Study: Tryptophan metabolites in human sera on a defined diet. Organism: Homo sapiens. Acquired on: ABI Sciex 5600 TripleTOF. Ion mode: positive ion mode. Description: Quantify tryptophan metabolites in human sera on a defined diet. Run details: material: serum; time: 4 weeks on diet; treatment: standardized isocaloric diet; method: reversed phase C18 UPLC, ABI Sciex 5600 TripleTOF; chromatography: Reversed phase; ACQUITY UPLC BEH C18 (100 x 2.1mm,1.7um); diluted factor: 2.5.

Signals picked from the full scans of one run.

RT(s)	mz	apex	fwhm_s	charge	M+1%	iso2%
384	118.097	7.8e2	9	-	-	-
384	122.106	7.3e2	9	-	-	-
384	126.974	7.2e2	11	-	-	-
384	358.250	4.0e2	11	-	-	-
384	128.962	3.6e2	14	-	-	-
384	327.115	2.9e2	9	-	-	-
384	171.118	2.8e2	25	-	-	-
384	210.134	2.7e2	11	-	-	-
384	119.097	2.6e2	14	-	-	-
384	140.011	2.5e2	14	-	-	-
384	132.015	2.4e2	11	-	-	-
384	127.089	2.4e2	14	-	-	-
384	125.979	2.4e2	21	-	-	-
384	182.981	2.1e2	14	-	-	-
384	85.947	9.8e1	9	-	-	-
386	179.124	5.3e2	16	-	-	-
386	151.126	4.9e2	11	-	-	-
386	133.113	4.7e2	18	-	-	-
386	215.150	4.1e2	18	-	-	-
386	146.074	1.8e2	9	-	-	-
386	161.112	1.6e2	16	-	-	-
386	235.121	6.8e1	14	-	-	-
386	95.057	6.6e1	34	-	-	-
386	138.067	5.9e1	18	-	-	-
386	174.128	4.9e1	11	-	-	-
389	185.135	6.6e1	14	-	-	-
389	258.125	5.8e1	16	-	-	-
391	166.102	3.0e2	14	-	-	-
391	254.165	1.8e2	23	-	-	-
391	120.092	1.2e2	30	-	-	-
391	135.129	1.1e2	18	-	-	-
391	221.140	1.1e2	67	-	-	-
391	206.105	1.0e2	30	-	-	-
391	269.165	7.9e1	18	-	-	-
391	367.341	5.1e1	37	-	-	-
393	153.105	3.4e2	14	-	-	-
393	263.116	2.9e2	9	-	-	-
393	167.933	1.5e2	18	-	-	-
393	246.168	1.4e2	21	-	-	-
393	239.157	1.3e2	23	-	-	-
393	132.078	8.9e1	37	-	-	-
393	221.176	8.2e1	51	-	-	-
393	104.079	6.6e1	97	-	-	-
393	81.942	5.0e1	11	-	-	-
396	79.004	6.4e1	30	-	-	-
396	134.083	6.3e1	25	-	-	-
396	153.069	6.2e1	25	-	-	-
398	236.193	4.4e2	28	-	-	-
398	251.157	3.2e2	18	-	-	-
398	227.150	2.7e2	18	-	-	-
398	84.965	2.5e2	14	-	-	-
398	125.106	2.5e2	14	-	-	-
398	151.090	2.1e2	11	-	-	-
398	147.127	1.9e2	21	-	-	-
398	355.152	1.7e2	34	-	-	-
398	209.961	1.2e2	7	-	-	-
398	201.974	1.0e2	21	-	-	-
398	345.229	1.0e2	18	-	-	-
398	163.056	8.7e1	16	-	-	-
398	172.115	7.0e1	55	-	-	-
398	271.294	6.7e1	32	-	-	-
398	303.917	6.4e1	11	-	-	-
398	167.086	6.4e1	37	-	-	-
398	83.054	5.8e1	23	-	-	-
398	82.020	5.7e1	44	-	-	-
398	108.971	5.7e1	11	-	-	-
398	75.950	4.7e1	16	-	-	-
400	211.120	1.2e2	25	-	-	-
400	399.307	1.1e2	9	-	-	-
400	202.131	9.8e1	18	-	-	-
400	181.140	7.5e1	30	-	-	-
400	116.985	7.4e1	18	-	-	-
400	124.050	6.3e1	23	-	-	-
405	137.072	5.1e2	14	-	-	-
405	135.092	3.4e2	16	-	-	-
405	109.073	1.7e2	16	-	-	-
405	113.070	1.0e2	21	-	-	-
407	347.243	6.0e2	21	1	24	-
407	137.108	5.3e2	16	-	-	-
407	325.259	4.0e2	14	-	-	-
407	119.096	3.1e2	23	-	-	-
407	279.192	2.2e2	16	-	-	-
407	165.107	2.0e2	18	-	-	-
407	215.043	1.6e2	11	-	-	-
407	141.080	1.3e2	23	-	-	-
407	195.085	1.2e2	9	-	-	-
407	266.168	1.2e2	28	-	-	-
407	234.116	1.1e2	41	-	-	-
407	370.320	1.1e2	16	-	-	-
407	144.078	1.0e2	37	-	-	-
407	235.157	9.7e1	28	-	-	-
407	115.097	9.3e1	23	-	-	-
407	209.101	8.8e1	18	-	-	-
407	225.282	8.3e1	28	-	-	-
407	100.083	8.3e1	32	-	-	-
407	355.113	8.2e1	23	-	-	-
407	126.105	7.1e1	21	-	-	-
409	155.121	8.0e2	12	-	-	-
409	271.181	1.7e2	34	-	-	-
409	313.180	1.6e2	16	-	-	-
409	182.102	1.4e2	14	-	-	-
409	169.139	1.4e2	18	-	-	-
409	199.153	1.3e2	14	-	-	-
409	70.996	9.6e1	115	-	-	-
409	265.136	8.3e1	18	-	-	-
409	138.000	6.9e1	41	-	-	-
409	143.095	4.7e1	37	-	-	-
412	139.124	4.8e2	9	-	-	-
412	121.112	3.7e2	11	-	-	-
412	167.123	3.7e2	11	-	-	-
412	97.962	1.6e2	23	-	-	-
412	185.137	1.6e2	18	-	-	-
412	193.937	6.4e1	18	-	-	-
412	162.011	5.8e1	28	-	-	-
414	267.149	6.4e2	14	-	-	-
414	285.164	4.1e2	16	-	-	-
414	245.164	3.6e2	14	-	-	-
414	227.152	3.3e2	9	-	-	-
414	213.135	2.3e2	28	-	-	-
414	209.137	1.8e2	28	-	-	-
414	195.120	1.6e2	9	-	-	-
414	234.008	9.8e1	44	-	-	-
414	275.919	8.9e1	23	-	-	-
414	85.001	7.6e1	62	-	-	-
414	270.308	7.0e1	30	-	-	-
414	105.078	5.7e1	30	-	-	-
414	108.054	4.3e1	51	-	-	-
416	156.982	1.8e2	18	-	-	-
416	211.155	1.5e2	18	-	-	-
416	171.092	1.3e2	16	-	-	-
419	197.099	2.5e2	9	-	-	-
419	251.212	1.5e2	18	-	-	-
419	175.995	9.8e1	16	-	-	-
421	327.265	7.9e2	7	1	25	-
421	334.206	4.2e2	9	-	-	-
421	193.103	3.2e2	14	-	-	-
421	257.165	2.9e2	16	-	-	-
421	117.969	2.9e2	34	-	-	-
421	225.136	2.6e2	7	-	-	-
421	169.104	2.2e2	14	-	-	-
421	187.078	2.1e2	25	-	-	-
421	167.935	1.9e2	9	-	-	-
421	465.326	1.8e2	9	-	-	-
421	336.168	1.7e2	14	-	-	-
421	207.123	1.7e2	39	-	-	-
421	171.013	1.6e2	9	-	-	-
421	125.108	1.5e2	9	-	-	-
421	383.338	1.5e2	55	-	-	-
421	125.977	1.4e2	30	-	-	-
421	361.225	1.4e2	18	-	-	-
421	258.916	1.4e2	21	-	-	-
421	130.098	1.3e2	11	-	-	-
421	163.128	1.3e2	14	-	-	-
421	179.088	1.2e2	11	-	-	-
421	140.000	1.1e2	39	-	-	-
421	91.511	9.1e1	32	-	-	-
421	96.052	8.9e1	57	-	-	-
421	184.905	8.2e1	11	-	-	-
421	154.982	8.0e1	18	-	-	-
421	133.941	8.0e1	16	-	-	-
421	262.887	7.7e1	14	-	-	-
421	100.940	6.1e1	51	-	-	-
421	137.144	5.0e1	21	-	-	-
423	149.060	1.5e2	14	-	-	-
426	125.998	7.8e1	16	-	-	-
426	132.115	6.9e1	11	-	-	-
426	129.984	6.8e1	14	-	-	-
428	391.276	6.8e2	14	1	23	-
428	153.142	5.6e2	12	-	-	-
428	235.018	2.9e2	18	-	-	-
428	229.167	2.5e2	28	-	-	-
428	135.128	2.0e2	16	-	-	-
428	386.319	1.4e2	14	-	-	-
428	413.314	1.1e2	28	-	-	-
428	136.125	1.1e2	21	-	-	-
428	303.918	8.6e1	23	-	-	-
428	223.091	7.1e1	23	-	-	-
428	215.994	5.8e1	21	-	-	-
428	108.970	5.4e1	23	-	-	-
430	198.168	2.7e2	9	-	-	-
430	188.088	9.7e1	12	-	-	-
430	85.947	9.1e1	16	-	-	-
430	264.186	8.5e1	14	-	-	-
430	103.964	7.8e1	16	-	-	-
430	199.187	7.2e1	9	-	-	-
432	75.049	4.8e1	23	-	-	-
435	134.072	4.3e2	12	-	-	-
435	181.102	2.7e2	18	-	-	-
435	189.107	2.5e2	25	-	-	-
435	94.973	2.1e2	18	-	-	-
435	126.982	9.7e1	21	-	-	-
435	152.084	8.2e1	23	-	-	-
437	191.125	1.8e2	16	-	-	-
437	148.053	1.1e2	16	-	-	-
437	138.991	7.8e1	32	-	-	-
437	183.120	7.6e1	18	-	-	-
437	155.096	7.4e1	21	-	-	-
437	128.081	6.8e1	28	-	-	-
437	116.984	6.5e1	30	-	-	-
442	235.120	1.0e2	14	-	-	-
442	270.313	1.0e2	32	-	-	-
442	144.077	5.6e1	18	-	-	-
444	269.166	8.0e2	9	-	-	-
444	124.097	1.9e2	30	-	-	-
444	223.119	1.8e2	7	-	-	-
444	252.184	1.5e2	18	-	-	-
444	281.167	1.2e2	32	-	-	-
444	155.018	9.9e1	23	-	-	-
444	318.232	8.9e1	11	-	-	-
444	113.116	7.1e1	21	-	-	-
444	168.122	6.0e1	28	-	-	-
446	111.090	8.2e2	9	-	-	-
446	123.092	7.8e2	7	-	-	-
446	93.077	4.0e2	11	-	-	-
446	139.088	3.9e2	11	-	-	-
446	79.060	3.8e2	18	-	-	-
446	91.062	3.4e2	9	-	-	-
446	140.082	2.1e2	14	-	-	-
446	141.104	1.9e2	28	-	-	-
449	139.125	5.2e2	11	-	-	-
449	167.087	4.4e2	7	-	-	-
449	351.193	2.7e2	7	-	-	-
449	251.156	1.6e2	23	-	-	-
449	121.075	1.3e2	32	-	-	-
449	253.208	1.2e2	69	-	-	-
449	268.134	1.1e2	28	-	-	-
449	210.136	9.5e1	14	-	-	-
449	165.107	9.5e1	32	-	-	-
449	237.172	5.7e1	18	-	-	-
449	81.944	5.6e1	30	-	-	-
449	395.377	4.9e1	28	-	-	-
451	311.267	4.4e2	16	-	-	-
451	351.265	3.8e2	16	-	-	-
451	179.124	3.7e2	14	-	-	-
451	268.182	3.4e2	28	-	-	-
451	291.086	3.1e2	11	-	-	-
451	136.059	1.7e2	9	-	-	-
451	219.125	7.3e1	32	-	-	-
453	71.935	2.7e2	12	-	-	-
453	56.968	1.9e2	212	-	-	-
455	226.166	5.2e2	11	-	-	-
455	435.308	3.7e2	21	-	-	-
455	242.165	3.0e2	9	-	-	-
455	302.177	1.3e2	23	-	-	-
455	305.190	1.0e2	23	-	-	-
455	171.098	7.2e1	32	-	-	-
455	156.120	6.7e1	23	-	-	-
455	163.128	5.9e1	16	-	-	-
458	301.154	6.0e2	14	-	-	-
458	123.127	3.5e2	11	-	-	-
458	151.126	3.4e2	14	-	-	-
458	133.113	3.1e2	14	-	-	-
460	95.093	8.0e2	9	-	-	-
460	81.076	4.4e2	14	-	-	-
460	170.107	3.6e2	34	-	-	-
460	257.165	3.1e2	34	-	-	-
460	79.060	2.1e2	7	-	-	-
460	111.126	1.4e2	25	-	-	-
460	197.099	1.2e2	23	-	-	-
460	199.151	1.1e2	16	-	-	-
462	361.261	7.3e2	9	1	34	-
462	141.970	5.6e2	9	-	-	-
462	301.179	4.4e2	23	-	-	-
462	137.109	3.5e2	18	-	-	-
462	223.156	3.0e2	21	-	-	-
462	293.172	2.7e2	14	-	-	-
462	227.150	2.5e2	11	-	-	-
462	339.274	2.4e2	18	-	-	-
462	126.065	2.4e2	9	-	-	-
462	187.076	2.1e2	23	-	-	-
462	371.357	1.6e2	53	-	-	-
462	85.947	1.6e2	11	-	-	-
462	234.008	1.6e2	41	-	-	-
462	359.248	1.5e2	34	-	-	-
462	97.962	1.3e2	16	-	-	-
462	108.053	1.2e2	9	-	-	-
462	223.089	7.2e1	23	-	-	-
462	64.002	5.8e1	14	-	-	-
465	183.095	1.3e2	18	-	-	-
469	142.135	8.4e1	25	-	-	-
469	177.145	5.6e1	32	-	-	-
472	194.135	6.2e2	14	-	-	-
472	170.133	6.2e2	9	-	-	-
472	210.132	4.9e2	7	-	-	-
472	479.338	3.1e2	12	-	-	-
472	171.164	3.0e2	12	-	-	-
472	253.170	2.8e2	9	-	-	-
472	185.135	2.6e2	16	-	-	-
472	126.972	2.2e2	23	-	-	-
472	234.005	2.1e2	25	-	-	-
472	196.119	1.4e2	21	-	-	-
472	355.150	1.3e2	34	-	-	-
472	186.240	1.1e2	55	-	-	-
472	258.914	9.6e1	14	-	-	-
472	172.009	9.3e1	37	-	-	-
472	239.262	9.2e1	21	-	-	-
472	182.102	6.6e1	25	-	-	-
474	172.149	7.5e2	9	-	-	-
474	271.183	6.9e2	9	-	-	-
474	197.134	4.9e2	16	-	-	-
474	157.137	4.8e2	12	-	-	-
474	327.177	4.3e2	14	-	-	-
474	269.168	3.5e2	25	-	-	-
474	121.111	3.1e2	14	-	-	-
474	120.091	2.0e2	12	-	-	-
474	235.119	1.8e2	11	-	-	-
474	98.991	1.2e2	48	-	-	-
474	200.094	9.6e1	18	-	-	-
474	161.112	9.3e1	60	-	-	-
474	225.281	7.7e1	60	-	-	-
474	125.975	7.3e1	37	-	-	-
474	175.131	6.7e1	23	-	-	-
476	335.164	4.9e2	28	-	-	-
476	391.329	4.8e2	25	1	20	-
476	186.975	4.4e2	41	-	-	-
476	341.133	4.1e2	14	-	-	-
476	205.107	3.5e2	18	-	-	-
476	209.139	3.4e2	28	-	-	-
476	239.151	3.4e2	21	-	-	-
476	251.150	3.0e2	37	-	-	-
476	325.200	2.8e2	16	-	-	-
476	212.149	2.1e2	23	-	-	-
476	383.337	2.1e2	14	-	-	-
476	367.339	2.0e2	18	-	-	-
476	185.112	1.9e2	21	-	-	-
476	253.206	1.9e2	28	-	-	-
476	207.121	1.9e2	25	-	-	-
476	175.995	1.7e2	18	-	-	-
476	138.986	1.7e2	14	-	-	-
476	179.087	1.6e2	16	-	-	-
476	128.081	1.5e2	16	-	-	-
476	349.225	1.5e2	23	-	-	-
476	167.089	1.4e2	21	-	-	-
476	150.141	1.4e2	44	-	-	-
476	103.965	1.4e2	28	-	-	-
476	132.077	1.4e2	46	-	-	-
476	268.130	1.3e2	16	-	-	-
476	199.120	1.3e2	18	-	-	-
476	327.116	1.3e2	14	-	-	-
476	116.983	1.3e2	51	-	-	-
476	181.106	1.3e2	23	-	-	-
476	172.994	1.2e2	32	-	-	-
476	135.957	1.2e2	60	-	-	-
476	144.077	1.1e2	18	-	-	-
476	279.147	1.1e2	16	-	-	-
476	155.017	1.0e2	32	-	-	-
476	90.954	1.0e2	18	-	-	-
476	98.068	5.5e1	16	-	-	-
476	214.129	5.4e1	14	-	-	-
478	124.975	7.3e2	53	-	-	-
478	145.943	6.6e2	28	-	-	-
478	219.196	2.5e2	25	-	-	-
478	251.154	1.9e2	25	-	-	-
478	279.190	1.6e2	28	-	-	-
478	183.119	1.4e2	37	-	-	-
478	225.984	1.2e2	28	-	-	-
478	180.122	7.5e1	14	-	-	-
478	202.128	6.9e1	18	-	-	-
478	116.080	5.2e1	34	-	-	-
481	405.292	7.8e2	18	1	22	-
481	229.167	5.7e2	9	-	-	-
481	208.965	3.2e2	51	-	-	-
481	279.124	2.8e2	25	-	-	-
481	235.193	1.7e2	53	-	-	-
481	393.339	1.6e2	23	-	-	-
481	241.278	1.6e2	80	-	-	-
481	275.919	1.6e2	9	-	-	-
481	413.316	1.5e2	18	-	-	-
481	234.115	1.4e2	34	-	-	-
481	141.000	1.4e2	23	-	-	-
481	154.103	1.3e2	21	-	-	-
481	157.981	1.3e2	74	-	-	-
481	125.997	1.2e2	25	-	-	-
481	313.069	1.1e2	23	-	-	-
481	277.171	1.0e2	18	-	-	-
481	135.092	1.0e2	23	-	-	-
481	270.310	1.0e2	14	-	-	-
481	353.222	9.7e1	23	-	-	-
481	141.081	9.5e1	23	-	-	-
481	133.941	8.4e1	41	-	-	-
481	191.953	7.9e1	28	-	-	-
481	91.018	6.4e1	14	-	-	-
481	182.979	6.0e1	32	-	-	-
481	144.008	5.6e1	21	-	-	-
481	215.112	4.9e1	14	-	-	-
483	109.110	6.0e2	11	-	-	-
483	233.103	4.3e2	11	-	-	-
483	137.108	3.5e2	16	-	-	-
483	223.118	2.0e2	16	-	-	-
483	187.079	1.5e2	44	-	-	-
483	171.014	6.1e1	55	-	-	-
485	155.121	4.5e2	11	-	-	-
485	149.073	2.4e2	11	-	-	-
485	253.165	2.1e2	18	-	-	-
485	277.136	1.7e2	11	-	-	-
485	163.092	1.6e2	14	-	-	-
485	241.133	1.6e2	23	-	-	-
485	147.127	1.4e2	25	-	-	-
485	303.918	9.3e1	46	-	-	-
485	130.098	8.3e1	37	-	-	-
